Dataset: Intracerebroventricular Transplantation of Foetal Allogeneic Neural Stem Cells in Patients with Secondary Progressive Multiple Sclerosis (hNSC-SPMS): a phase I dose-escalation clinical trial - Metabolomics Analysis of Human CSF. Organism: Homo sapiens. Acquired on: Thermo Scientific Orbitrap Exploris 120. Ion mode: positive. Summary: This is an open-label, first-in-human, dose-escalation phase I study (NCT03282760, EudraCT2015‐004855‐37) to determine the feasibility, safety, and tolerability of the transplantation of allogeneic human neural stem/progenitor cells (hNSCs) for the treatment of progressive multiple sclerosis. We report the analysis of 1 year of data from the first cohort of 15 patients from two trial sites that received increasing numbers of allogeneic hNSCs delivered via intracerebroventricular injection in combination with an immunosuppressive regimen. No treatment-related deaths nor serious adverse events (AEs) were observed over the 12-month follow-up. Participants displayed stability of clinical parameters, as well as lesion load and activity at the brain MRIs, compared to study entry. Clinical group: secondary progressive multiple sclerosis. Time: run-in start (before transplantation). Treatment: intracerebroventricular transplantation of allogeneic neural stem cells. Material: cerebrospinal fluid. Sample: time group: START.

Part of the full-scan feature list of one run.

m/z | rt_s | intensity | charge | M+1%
693.117 | 220 | 3.9e5 | 1 | 52
499.905 | 220 | 8.6e4 | - | -
228.956 | 220 | 6.7e4 | - | -
770.115 | 220 | 4.8e4 | 1 | 61
688.162 | 220 | 1.8e5 | 1 | 57
855.207 | 220 | 8.8e4 | - | -
856.206 | 220 | 7.8e4 | 1 | 44
760.201 | 220 | 4.1e4 | - | -
431.917 | 220 | 1.1e5 | - | -
270.978 | 220 | 1.1e5 | - | -
945.200 | 220 | 9.7e4 | 1 | 75
567.892 | 220 | 5.7e4 | 1 | 40
474.940 | 220 | 5.0e4 | - | -
835.124 | 221 | 6.3e4 | - | -
767.136 | 221 | 2.0e5 | 1 | 71
147.984 | 221 | 6.2e4 | - | -
761.104 | 221 | 5.7e4 | 1 | 45
113.071 | 221 | 6.6e5 | - | -
124.087 | 221 | 4.0e5 | - | -
762.181 | 221 | 2.9e5 | 1 | 67
836.124 | 221 | 5.4e4 | 1 | 59
83.060 | 222 | 4.0e5 | - | -
163.098 | 222 | 1.4e5 | - | -
745.154 | 222 | 1.3e5 | 1 | 69
179.093 | 222 | 8.5e4 | - | -
101.035 | 222 | 5.0e4 | - | -
161.082 | 222 | 4.8e4 | - | -
85.076 | 222 | 7.3e5 | - | -
780.193 | 222 | 6.6e5 | - | -
126.103 | 222 | 1.9e5 | - | -
110.071 | 222 | 1.4e5 | - | -
101.071 | 222 | 1.2e5 | - | -
153.113 | 222 | 9.5e4 | - | -
727.144 | 222 | 7.9e4 | 1 | 46
807.128 | 222 | 6.6e4 | 1 | 68
808.224 | 222 | 6.0e4 | - | -
789.118 | 222 | 5.0e4 | - | -
809.221 | 222 | 6.0e4 | - | -
154.990 | 223 | 7.4e4 | - | -
83.060 | 223 | 5.4e5 | - | -
111.092 | 223 | 1.5e5 | - | -
82.053 | 223 | 1.1e5 | - | -
892.231 | 223 | 9.7e4 | - | -
125.071 | 223 | 7.7e4 | - | -
87.092 | 223 | 2.2e5 | - | -
596.224 | 223 | 1.4e5 | - | -
465.127 | 224 | 7.8e4 | - | -
537.149 | 224 | 7.0e4 | - | -
116.144 | 224 | 6.6e4 | - | -
149.045 | 224 | 1.4e5 | - | -
225.060 | 224 | 9.8e4 | - | -
300.061 | 224 | 9.4e4 | - | -
170.096 | 224 | 7.9e4 | - | -
389.112 | 224 | 6.6e5 | 1 | 20
503.108 | 224 | 6.3e5 | 1 | 40
725.163 | 224 | 4.6e5 | 1 | 71
535.170 | 224 | 3.9e5 | - | -
415.037 | 224 | 1.2e5 | - | -
766.164 | 224 | 5.2e5 | 1 | 49
429.089 | 224 | 4.5e5 | 1 | 28
299.062 | 224 | 4.3e5 | - | -
322.078 | 224 | 3.0e5 | - | -
920.161 | 224 | 1.9e5 | - | -
891.233 | 224 | 1.5e5 | - | -
790.247 | 224 | 1.5e5 | 1 | 80
298.082 | 224 | 1.4e5 | - | -
373.081 | 224 | 7.0e4 | - | -
248.059 | 225 | 3.6e5 | - | -
357.067 | 225 | 1.8e5 | - | -
765.159 | 225 | 3.0e5 | - | -
447.100 | 225 | 7.9e4 | - | -
788.181 | 225 | 6.6e5 | 1 | 33
79.029 | 225 | 1.3e5 | - | -
217.105 | 225 | 9.4e4 | - | -
917.164 | 225 | 7.3e5 | 1 | 67
704.192 | 225 | 6.1e5 | 1 | 51
669.157 | 225 | 3.9e5 | 1 | 60
281.051 | 225 | 2.2e5 | - | -
308.026 | 225 | 2.2e5 | - | -
382.044 | 225 | 2.1e5 | - | -
299.079 | 225 | 1.4e5 | - | -
301.059 | 225 | 7.2e4 | - | -
67.042 | 225 | 6.5e4 | - | -
871.159 | 226 | 2.4e5 | 1 | 52
80.037 | 226 | 2.3e5 | - | -
359.029 | 226 | 1.5e5 | - | -
321.240 | 226 | 9.6e4 | - | -
827.243 | 226 | 2.0e5 | - | -
174.128 | 226 | 1.3e5 | - | -
110.522 | 226 | 1.2e5 | - | -
158.096 | 226 | 1.1e5 | - | -
353.266 | 226 | 9.2e4 | - | -
69.045 | 226 | 3.0e5 | - | -
411.094 | 226 | 2.2e5 | - | -
141.102 | 226 | 1.8e5 | - | -
105.043 | 226 | 1.6e5 | - | -
889.232 | 227 | 2.1e5 | - | -
356.070 | 227 | 2.1e5 | - | -
135.003 | 227 | 1.9e5 | - | -
818.258 | 227 | 1.4e5 | - | -
